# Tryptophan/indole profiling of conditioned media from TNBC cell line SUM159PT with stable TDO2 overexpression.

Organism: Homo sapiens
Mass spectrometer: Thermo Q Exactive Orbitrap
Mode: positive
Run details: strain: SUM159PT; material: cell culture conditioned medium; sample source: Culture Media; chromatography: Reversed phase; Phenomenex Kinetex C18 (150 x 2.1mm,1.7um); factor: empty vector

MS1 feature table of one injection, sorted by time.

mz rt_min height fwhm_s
269.258 1.95 1.6e5 3
302.305 1.95 1.0e5 2
331.190 1.95 1.5e4 2
198.149 1.95 3.7e3 4
225.196 1.96 3.8e4 2
329.316 1.96 2.2e4 2
163.112 1.96 1.9e4 8
181.158 1.96 1.6e4 2
268.263 1.96 1.5e4 3
194.117 1.96 6.7e3 2
318.300 1.96 5.4e3 2
835.602 1.96 5.3e3 4
764.521 1.96 5.0e3 2
186.091 1.96 4.8e3 2
781.556 1.96 4.2e3 3
879.496 1.96 4.1e3 6
675.543 1.96 3.8e3 5
810.657 1.96 3.8e3 5
129.091 1.96 3.3e3 3
772.618 1.96 2.6e3 8
136.022 1.97 7.0e4 2
149.023 1.97 6.7e4 2
223.096 1.97 2.7e4 2
190.050 1.97 1.3e4 2
796.617 1.97 4.2e3 3
257.174 1.97 3.9e3 2
721.556 1.97 3.6e3 6
753.561 1.97 3.4e3 6
340.357 1.97 3.4e3 2
163.075 1.98 6.7e4 2
261.109 1.98 4.8e4 2
250.177 1.98 4.6e4 2
239.127 1.98 4.2e4 2
273.253 1.98 2.9e4 2
211.169 1.98 2.7e4 2
193.158 1.98 2.1e4 2
175.148 1.98 1.2e4 2
89.507 1.98 1.0e4 3
272.221 1.98 9.1e3 2
277.180 1.98 5.9e3 5
